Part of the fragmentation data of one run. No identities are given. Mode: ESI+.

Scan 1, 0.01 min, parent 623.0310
#m/z	интенсивность
125.992	5
204.974	4
269.934	5
287.950	6
289.944	8
290.933	6
311.948	4
329.958	5
331.957	10
333.951	4
349.961	5
351.958	8
352.948	4
353.952	6
373.963	5
393.971	23
413.977	15
415.971	17
455.989	23
457.987	7
475.995	27
477.989	43
478.983	5
540.005	100
541.011	15
558.016	38
559.019	4
623.031	98

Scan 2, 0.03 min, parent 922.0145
#m/z	интенсивность
301.061	1
301.140	23
302.148	3
565.968	2
622.014	1
634.942	1
644.006	1
677.941	2
677.982	2
769.824	1
789.961	1
790.012	4
790.961	1
922.017	100

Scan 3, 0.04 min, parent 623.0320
#m/z	интенсивность
125.992	4
204.975	3
287.951	5
289.944	11
290.927	6
291.938	3
311.950	5
329.956	4
331.951	15
333.949	5
351.960	11
353.953	5
371.968	3
373.968	5
391.977	4
393.972	27
395.965	7
413.978	17
415.972	13
416.957	3
455.986	24
457.983	9
475.993	25
477.989	42
478.988	6
540.005	100
541.008	13
558.017	35
559.019	6
623.032	88

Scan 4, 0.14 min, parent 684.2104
#m/z	интенсивность
167.053	19
205.091	5
208.037	4
225.014	6
225.043	20
239.092	16
240.094	11
285.028	5
299.066	13
341.015	7
348.867	4
355.062	13
356.076	8
359.027	46
360.030	20
361.026	7
393.980	5
418.950	4
418.993	5
420.934	4
429.086	17
430.101	6
455.986	5
477.973	5
490.085	4
539.952	5
540.010	6
558.030	5
560.024	5
621.910	5
622.034	100
622.952	7
623.018	22
624.032	4

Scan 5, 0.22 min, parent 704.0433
#m/z	интенсивность
158.964	11
226.950	100
227.959	7
294.942	6
362.871	5
362.925	18
430.914	7
644.018	8

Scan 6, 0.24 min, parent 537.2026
#m/z	интенсивность
104.109	19
221.023	100
222.027	6
280.097	81
281.099	8

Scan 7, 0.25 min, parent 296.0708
#m/z	интенсивность
104.109	100
105.109	4
158.966	7
160.039	32
162.044	11
169.993	4
176.068	12
199.995	6
221.023	3
226.049	7
230.054	4
234.076	4
236.931	4
236.961	6
236.996	35
237.997	5
238.960	4
238.998	8
296.073	11

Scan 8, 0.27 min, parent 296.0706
#m/z	интенсивность
104.052	5
104.110	100
105.111	14
120.007	5
120.969	6
158.969	24
160.039	44
160.992	5
161.039	5
162.052	54
176.069	13
180.071	5
184.979	5
198.976	9
221.021	12
226.058	7
226.945	7
227.059	5
234.077	5
236.996	30
237.117	5
237.981	7
239.000	9
253.156	6
296.069	25

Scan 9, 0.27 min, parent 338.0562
#m/z	интенсивность
104.109	12
134.022	3
135.002	4
160.038	3
221.022	100
222.025	4
280.094	17

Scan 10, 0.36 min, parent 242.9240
#m/z	интенсивность
104.106	71
114.038	4
140.068	4
158.077	4
176.065	100
177.069	8
182.079	3
185.086	3
241.152	26

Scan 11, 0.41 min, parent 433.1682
#m/z	интенсивность
104.107	15
160.037	4
176.033	5
176.068	13
177.028	4
198.974	10
210.033	4
210.053	7
221.018	100
222.020	9
236.995	3
280.087	44
281.097	6
282.091	3
296.072	4

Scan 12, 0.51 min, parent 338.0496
#m/z	интенсивность
104.108	8
140.065	4
198.977	3
210.053	15
211.058	3
221.020	100
222.019	6
280.095	26

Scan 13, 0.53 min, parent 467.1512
#m/z	интенсивность
104.107	16
176.068	3
198.974	9
210.051	8
221.019	100
222.026	4
223.024	3
280.092	49
281.096	5

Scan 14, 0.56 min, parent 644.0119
#m/z	интенсивность
104.108	20
198.976	8
211.001	3
221.020	90
222.029	5
226.052	4
236.997	6
258.112	13
260.013	4
264.019	4
280.021	4
280.091	100
281.095	13
296.065	10
343.086	4
368.055	3
644.020	5

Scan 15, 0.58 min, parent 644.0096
#m/z	интенсивность
104.107	17
105.110	5
198.973	3
210.056	3
220.962	4
221.020	69
222.022	3
223.011	3
236.996	4
258.113	9
280.091	100
281.085	10
296.067	8
383.140	3
512.100	4
644.012	4

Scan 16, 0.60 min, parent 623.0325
#m/z	интенсивность
104.108	16
198.975	4
220.969	5
221.019	74
222.020	7
236.993	5
258.108	7
270.925	4
274.942	4
280.091	100
281.094	8
282.098	4
285.949	4
287.945	5
289.936	7
290.916	4
291.940	6
292.925	4
296.060	7
331.960	9
333.953	5
351.962	8
353.958	8
393.970	24
395.968	3
413.975	9
415.967	13
455.985	13
457.983	6
475.989	12
477.988	28
540.008	70
541.007	10
558.013	12
559.000	5
623.031	65

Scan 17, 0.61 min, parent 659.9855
#m/z	интенсивность
104.109	30
184.075	3
198.970	4
220.977	8
221.019	60
222.019	5
258.109	9
280.092	100
281.093	9
296.067	7

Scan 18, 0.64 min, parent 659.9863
#m/z	интенсивность
104.108	24
221.019	61
222.027	3
258.113	11
260.025	5
279.987	4
280.024	3
280.090	100
281.092	10
296.069	5

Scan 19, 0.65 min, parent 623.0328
#m/z	интенсивность
104.109	23
221.019	77
222.021	7
245.939	4
247.938	7
269.942	5
280.026	5
280.091	100
281.091	10
287.941	5
289.941	4
309.951	4
329.957	8
331.942	9
333.951	5
349.955	6
351.942	5
351.966	7
353.961	5
373.958	6
391.962	4
393.974	26
395.972	9
413.974	19
415.967	11
416.970	4
455.992	17
457.987	5
475.993	25
477.986	28
478.983	8
540.001	94
541.011	13
557.955	8
558.016	21
623.029	84

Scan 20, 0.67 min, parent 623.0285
#m/z	интенсивность
104.109	17
123.992	5
176.071	5
221.020	58
236.993	7
247.938	5
258.111	4
274.931	6
280.089	98
281.097	14
282.099	6
287.946	6
289.947	9
291.939	6
296.067	8
311.957	5
331.955	17
333.954	5
349.960	7
351.957	9
353.957	8
373.974	8
393.971	20
395.972	7
413.978	17
415.969	19
455.983	24
457.000	5
457.993	5
475.992	35
477.987	44
539.924	14
540.008	100
541.005	13
558.015	21
623.033	96

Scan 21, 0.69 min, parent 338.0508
#m/z	интенсивность
104.106	16
140.071	10
186.910	4
193.098	3
205.057	7
210.045	4
221.018	100
222.023	11
223.018	4
247.081	3
259.071	4
280.087	29

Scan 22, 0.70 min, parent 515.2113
#m/z	интенсивность
104.107	67
124.999	23
141.065	3
142.941	5
155.088	5
176.062	8
182.081	5
184.069	10
195.000	11
198.018	5
198.977	5
205.040	10
210.059	4
214.048	4
220.968	7
221.018	100
221.988	4
222.014	4
225.071	4
227.096	3
237.002	4
256.142	4
258.040	5
258.072	19
258.109	91
259.115	9
260.025	4
275.985	5
280.092	98
281.095	8
284.125	5
319.165	4
337.033	4
368.113	4
373.209	4
421.031	4

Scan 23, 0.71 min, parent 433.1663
#m/z	интенсивность
104.110	16
138.054	4
140.068	4
143.099	3
153.065	3
157.067	4
170.047	4
170.124	6
172.075	4
173.089	4
176.068	4
177.041	3
184.068	9
196.129	3
198.982	11
201.124	4
203.076	4
205.048	3
212.996	3
213.134	5
216.988	3
221.020	100
222.018	5
226.100	4
242.060	6
243.001	3
253.144	4
260.135	4
260.165	4
268.100	3
280.036	4
280.091	61
284.096	4
303.087	4
325.184	4
375.001	4

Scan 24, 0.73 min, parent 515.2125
#m/z	интенсивность
104.107	70
105.117	4
125.000	9
157.157	4
162.044	4
176.066	4
184.057	6
184.078	11
190.081	7
197.095	4
198.958	4
198.978	7
203.017	4
205.059	9
211.145	4
216.095	4
220.909	4
221.018	77
222.017	4
234.056	4
258.110	100
259.113	20
260.043	4
260.109	5
272.097	5
277.145	5
280.092	82
281.077	8
291.071	4
297.034	5
299.118	4
302.115	4
329.074	4
339.170	5
399.107	4
414.127	4

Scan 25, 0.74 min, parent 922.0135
#m/z	интенсивность
104.089	4
104.108	8
105.116	4
198.977	4
205.063	4
207.201	4
221.021	17
258.109	12
260.111	5
279.969	4
280.020	5
280.043	6
280.091	72
281.096	10
296.077	9
298.069	5
301.136	10
302.142	3
338.049	4
348.176	4
398.168	3
450.963	3
456.139	3
516.886	3
537.185	6
922.016	100

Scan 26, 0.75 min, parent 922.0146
#m/z	интенсивность
104.107	15
157.099	3
170.049	5
183.068	3
221.019	16
222.018	4
258.108	18
280.091	68
281.098	10
282.089	4
290.991	3
296.064	13
301.139	4
302.063	3
302.124	5
347.045	3
432.087	3
433.925	4
476.141	3
515.216	5
537.192	4
790.008	9
922.014	100

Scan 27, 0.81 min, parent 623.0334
#m/z	интенсивность
125.990	4
221.020	9
245.936	4
258.109	3
267.945	3
280.091	11
287.948	5
289.945	7
290.932	4
291.934	5
309.952	4
331.954	10
333.957	4
349.971	3
351.960	10
352.945	4
353.956	6
373.959	3
393.970	24
413.983	11
415.978	14
455.991	19
457.948	3
457.984	5
475.992	25
477.900	3
477.984	35
478.984	5
540.006	100
541.005	11
558.018	34
559.028	4
602.017	3
623.030	92

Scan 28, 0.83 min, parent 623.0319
#m/z	интенсивность
125.994	4
168.006	5
204.975	5
221.019	6
247.933	4
269.936	7
280.092	6
287.950	5
289.945	11
290.926	5
309.945	4
329.958	6
331.956	16
333.950	4
351.965	7
352.947	4
353.954	7
373.963	5
393.915	4
393.973	23
395.961	4
413.977	15
415.972	12
416.961	5
455.990	24
457.983	7
475.992	24
476.999	5
477.987	44
478.986	7
540.008	98
541.013	15
557.940	5
558.014	38
559.015	4
623.033	100

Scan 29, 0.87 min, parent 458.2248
#m/z	интенсивность
104.104	15
120.046	8
132.106	8
157.075	6
159.048	7
159.076	18
167.070	5
170.046	5
173.093	100
174.097	6
178.126	5
180.065	5
183.094	5
184.073	6
185.088	5
187.069	12
188.070	7
193.063	5
198.009	6
201.115	5
209.072	7
213.091	8
221.022	15
229.114	12
242.122	7
253.128	5
254.080	7
258.110	8
266.097	5
267.093	5
280.091	22
281.061	7
281.110	7
283.123	5
311.150	5
440.172	6

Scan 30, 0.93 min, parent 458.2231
#m/z	интенсивность
127.074	5
142.054	4
159.078	27
160.079	4
173.094	100
174.070	3
174.100	5
175.105	3
183.096	4
184.073	3
186.132	4
187.069	20
190.075	3
211.066	3
215.118	4
215.143	5
220.137	4
221.014	3
229.114	4
229.156	5
238.070	3
241.118	6
251.134	3
254.097	3
258.115	5
261.168	4
269.123	3
272.164	5
283.111	4
285.128	3
295.061	4

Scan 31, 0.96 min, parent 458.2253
#m/z	интенсивность
116.067	3
120.073	4
128.069	3
132.101	5
136.078	5
142.050	5
159.075	30
160.107	3
163.054	5
165.051	5
169.141	6
173.095	100
174.096	17
175.091	4
183.115	4
187.073	26
194.083	4
204.099	4
205.081	5
209.106	4
213.085	3
214.074	4
215.136	3
216.139	3
221.012	4
225.083	4
227.095	4
229.116	6
229.154	4
241.117	6
250.074	5
258.112	4
269.105	7
280.093	5
287.155	3
301.125	4

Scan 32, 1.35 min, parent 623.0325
#m/z	интенсивность
248.981	4
269.934	6
287.951	5
289.942	11
290.926	5
291.938	4
309.949	3
311.948	4
329.957	5
331.954	12
333.951	4
351.958	9
353.955	6
391.971	5
393.971	26
395.967	6
411.982	4
413.976	14
415.973	15
455.988	23
457.983	8
475.994	28
477.990	43
478.992	5
540.006	98
541.007	11
558.019	39
559.015	6
623.032	100

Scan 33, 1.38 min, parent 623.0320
#m/z	интенсивность
204.976	4
248.981	4
269.938	5
287.944	4
289.946	8
291.940	3
292.922	4
311.950	4
329.958	5
331.953	16
333.947	5
351.956	9
353.956	5
371.969	4
373.966	4
391.967	4
393.970	27
395.971	3
413.977	13
415.970	13
416.963	5
455.988	24
457.984	7
475.995	24
477.990	40
478.993	5
540.007	100
541.013	13
558.015	33
559.021	4
623.032	95

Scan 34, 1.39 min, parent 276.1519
#m/z	интенсивность
95.053	4
102.044	7
105.073	6
107.087	8
116.038	6
120.076	4
121.022	6
129.103	17
132.079	5
142.087	5
144.102	4
146.066	4
149.023	100
158.062	5
159.051	4
163.056	4
169.140	4
170.112	12
170.158	4
175.135	4
177.105	5
185.066	5
186.086	7
198.046	5
198.110	6
199.107	6
211.107	4
212.128	9
214.129	7
215.086	5
218.131	4
229.066	4
229.102	4
242.148	5
260.132	4
274.191	8

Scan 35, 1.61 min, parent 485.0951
#m/z	интенсивность
108.040	5
112.054	3
134.062	12
136.073	6
138.058	3
150.057	3
156.007	5
181.057	4
181.090	3
187.108	8
192.010	6
198.021	43
199.022	7
200.014	5
201.070	3
221.022	6
243.081	16
252.090	3
253.155	3
267.124	4
268.115	4
280.102	5
280.127	8
283.123	6
301.083	3
309.064	100
310.070	15
311.069	7

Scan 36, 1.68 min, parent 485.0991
#m/z	интенсивность
134.061	11
136.076	8
147.108	3
156.016	4
162.069	7
184.074	3
192.011	4
197.992	6
198.024	49
199.025	6
200.021	4
201.078	4
243.088	25
244.097	5
280.129	4
308.991	4
309.061	100
310.066	15
311.066	9

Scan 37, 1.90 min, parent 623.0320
#m/z	интенсивность
125.993	4
269.939	6
287.950	6
289.943	6
290.925	6
291.940	4
309.953	4
311.948	4
329.951	3
331.954	12
333.953	5
351.959	9
352.944	3
353.956	5
371.974	4
373.967	6
393.971	24
395.964	5
413.972	15
414.954	4
415.972	16
455.985	19
457.986	7
475.991	25
477.989	41
478.987	5
540.006	100
541.009	13
558.017	34
559.018	5
623.031	95

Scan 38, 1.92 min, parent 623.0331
#m/z	интенсивность
125.991	4
269.935	3
287.950	5
289.940	6
290.927	4
291.943	5
329.961	3
331.951	13
333.950	5
351.958	9
353.959	5
373.959	4
393.967	23
395.968	5
411.975	4
413.978	15
414.966	3
415.974	15
416.960	3
455.988	19
457.978	8
475.994	25
477.986	40
478.991	4
540.006	100
541.006	12
558.017	31
559.016	3
623.032	87

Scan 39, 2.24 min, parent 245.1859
#m/z	интенсивность
96.080	5
105.059	5
110.021	5
126.127	5
128.118	5
130.066	5
131.063	5
141.069	7
141.096	6
142.112	6
145.076	51
147.060	6
154.072	4
155.032	6
155.057	32
156.055	6
157.080	8
162.055	5
164.073	17
165.075	6
166.088	6
170.124	5
171.060	10
172.094	8
173.070	25
174.037	5
182.082	26
183.053	35
183.091	8
184.063	6
187.103	4
192.064	6
201.066	100
202.072	17
210.078	16
228.123	6

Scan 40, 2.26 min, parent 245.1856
#m/z	интенсивность
95.049	5
112.071	4
114.051	4
126.133	4
130.076	4
138.065	3
141.065	5
141.096	4
145.076	32
146.079	4
147.078	4
152.070	4
155.037	5
155.060	29
156.069	9
157.071	9
164.070	9
166.075	4
168.142	4
171.059	9
172.065	6
172.125	4
173.071	23
174.056	3
174.073	5
182.082	15
182.156	4
183.056	42
183.107	5
184.061	10
185.128	3
199.097	6
201.067	100
202.070	12
218.097	5
226.145	8

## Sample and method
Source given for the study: animalia
Instrument: maXis
Preparation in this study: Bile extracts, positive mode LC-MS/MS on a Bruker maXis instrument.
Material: bile
Method: positive mode LC-MS/MS, maXis
Data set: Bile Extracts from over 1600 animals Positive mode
